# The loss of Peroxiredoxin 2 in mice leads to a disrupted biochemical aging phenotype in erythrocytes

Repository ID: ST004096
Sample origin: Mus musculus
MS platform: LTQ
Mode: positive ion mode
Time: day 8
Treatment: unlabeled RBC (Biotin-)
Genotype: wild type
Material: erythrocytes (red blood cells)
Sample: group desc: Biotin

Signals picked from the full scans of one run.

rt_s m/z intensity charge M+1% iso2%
318 296.1 5.1e4 - - -
318 814.4 4.8e4 1 50 -
318 851.5 4.3e4 - - -
318 294.2 4.1e4 - - -
318 334.1 4.0e4 - - -
318 689.3 3.3e4 - - -
318 519.4 3.3e4 - - -
318 694.8 3.0e4 - - -
318 730.3 2.8e4 - - -
318 874.6 2.0e4 - - -
318 816.6 2.0e4 - - -
318 778.6 1.9e4 - - -
318 148.2 1.8e4 - - -
318 501.4 1.4e4 - - -
318 722.9 6.2e4 1 66 -
318 802.4 5.3e4 1 56 -
318 830.9 4.5e4 - - -
318 721.8 4.0e4 - - -
318 688.4 3.5e4 - - -
318 187.1 3.4e4 - - -
318 795.7 3.3e4 - - -
318 543.3 2.7e4 - - -
318 220.1 2.6e4 - - -
318 550.9 2.4e4 - - -
318 460.2 2.1e4 - - -
318 592.5 1.8e4 - - -
318 597.4 1.3e4 - - -
318 836.1 6.6e4 - - -
318 728.7 6.5e4 - - -
318 227.2 5.9e4 - - -
318 751.5 5.4e4 - - -
318 387.3 5.3e4 - - -
318 408.4 4.8e4 - - -
318 700.2 3.8e4 - - -
318 881.7 2.9e4 - - -
318 699.3 2.4e4 - - -
318 250.3 1.8e4 - - -
318 497.2 1.8e4 - - -
318 100.2 1.7e4 - - -
319 458.0 8.2e4 - - -
319 449.9 7.2e4 - - -
319 422.4 7.0e4 - - -
319 728.4 5.3e4 - - -
319 703.5 3.5e4 - - -
319 724.6 3.0e4 - - -
319 465.2 2.8e4 - - -
319 652.4 2.4e4 - - -
319 574.3 7.1e4 1 31 28
319 630.6 4.4e4 1 53 -
319 828.6 4.4e4 - - -
319 831.6 3.7e4 - - -
319 444.2 3.7e4 - - -
319 796.3 3.3e4 - - -
319 415.3 3.1e4 - - -
319 691.7 2.3e4 - - -
319 696.5 2.2e4 - - -
319 222.2 1.9e4 - - -
319 876.5 1.8e4 - - -
320 727.6 6.6e4 - - -
320 129.2 5.0e4 - - -
320 379.2 4.3e4 - - -
320 702.4 4.2e4 - - -
320 830.4 4.2e4 - - -
320 741.3 2.7e4 - - -
320 872.4 2.2e4 - - -
320 665.5 2.0e4 - - -
320 587.5 1.8e4 - - -
320 134.2 1.8e4 - - -
320 715.5 1.5e4 - - -
320 449.4 6.0e4 - - -
320 390.1 3.5e4 - - -
320 887.0 3.3e4 - - -
320 752.3 3.1e4 - - -
320 532.3 3.0e4 - - -
320 825.4 2.7e4 - - -
320 538.1 2.5e4 - - -
320 848.0 2.3e4 - - -
320 610.3 2.0e4 - - -
320 262.3 1.9e4 - - -
320 118.2 1.8e4 - - -
321 447.3 8.0e4 - - -
321 427.2 7.3e4 - - -
321 841.2 6.0e4 - - -
321 822.4 5.9e4 - - -
321 838.8 5.8e4 - - -
321 839.8 5.6e4 - - -
321 393.2 4.9e4 - - -
321 425.5 4.7e4 - - -
321 506.3 4.7e4 - - -
321 378.2 4.7e4 - - -
321 820.6 4.5e4 - - -
321 797.7 4.3e4 - - -
321 832.6 4.0e4 - - -
321 793.4 4.0e4 - - -
321 510.3 3.6e4 - - -
321 818.4 3.6e4 - - -
321 666.5 3.3e4 - - -
321 416.5 3.2e4 - - -
321 819.6 3.1e4 - - -
321 660.3 2.6e4 - - -
321 738.5 2.6e4 - - -
321 726.9 2.5e4 - - -
321 544.2 2.3e4 - - -
321 815.6 2.2e4 - - -
321 800.9 2.1e4 - - -
321 466.1 2.1e4 - - -
321 365.5 2.1e4 - - -
321 563.4 1.7e4 - - -
321 810.0 6.2e4 - - -
321 432.4 5.6e4 - - -
321 313.3 5.1e4 - - -
321 286.1 5.0e4 - - -
321 292.2 4.9e4 - - -
321 749.9 4.6e4 - - -
321 646.4 3.6e4 - - -
321 742.6 2.9e4 - - -
321 763.0 2.8e4 - - -
321 878.6 2.4e4 - - -
321 193.2 2.2e4 - - -
321 609.6 2.1e4 - - -
321 798.3 1.9e4 - - -
321 266.3 1.6e4 - - -
321 707.7 1.0e4 - - -
321 291.2 6.6e4 - - -
321 403.3 6.4e4 1 43 -
321 716.2 4.5e4 1 66 -
321 464.1 4.3e4 - - -
321 523.1 4.1e4 - - -
321 766.7 2.9e4 - - -
321 740.3 2.4e4 - - -
321 759.4 2.2e4 - - -
322 453.4 4.2e4 - - -
322 293.2 3.5e4 - - -
322 668.7 2.0e4 - - -
322 785.6 6.3e4 - - -
322 757.5 5.4e4 - - -
322 802.8 5.4e4 - - -
322 838.3 4.8e4 1 48 -
322 841.8 4.7e4 1 47 -
322 358.3 4.1e4 - - -
322 797.3 4.0e4 - - -
322 808.2 3.9e4 - - -
322 809.3 3.8e4 - - -
322 527.3 3.1e4 - - -
322 787.5 2.5e4 - - -
322 623.5 2.1e4 - - -
322 659.6 1.6e4 - - -
322 385.3 8.2e4 - - -
322 500.1 7.9e4 1 46 -
322 271.2 7.0e4 - - -
322 658.2 2.8e4 - - -
322 714.8 2.0e4 - - -
322 221.2 1.5e4 - - -
323 309.3 6.7e4 - - -
323 343.3 5.3e4 - - -
323 287.2 4.8e4 - - -
323 476.2 4.0e4 - - -
323 788.7 3.8e4 - - -
323 490.4 3.6e4 - - -
323 310.3 3.2e4 - - -
323 801.7 3.1e4 - - -
323 817.3 2.3e4 - - -
323 638.6 2.3e4 - - -
323 242.2 2.0e4 - - -
323 868.9 1.9e4 - - -
323 713.5 1.6e4 - - -
323 137.2 1.4e4 - - -
323 300.1 7.2e4 - - -
323 312.3 3.4e4 - - -
323 626.3 2.7e4 - - -
323 576.5 2.3e4 - - -
323 562.3 2.3e4 - - -
323 680.5 2.1e4 - - -
323 508.2 1.9e4 - - -
324 338.2 5.1e4 - - -
324 786.6 5.1e4 - - -
324 392.1 5.0e4 - - -
324 264.2 4.8e4 - - -
324 717.9 2.8e4 - - -
324 275.3 2.4e4 - - -
324 160.3 2.4e4 - - -
324 179.1 2.3e4 - - -
324 622.4 2.2e4 - - -
324 798.6 2.0e4 - - -
324 736.1 1.8e4 - - -
324 192.2 1.7e4 - - -
324 226.3 1.6e4 - - -
324 143.2 1.6e4 - - -
324 236.2 3.5e4 - - -
324 696.5 3.4e4 - - -
324 347.3 2.9e4 - - -
324 854.0 2.5e4 - - -
324 902.7 2.1e4 1 78 -
324 664.6 2.0e4 - - -
324 877.9 1.7e4 - - -
324 352.2 5.1e4 - - -
324 494.4 4.2e4 - - -
324 537.3 3.5e4 - - -
324 808.6 3.3e4 - - -
324 518.5 2.6e4 - - -
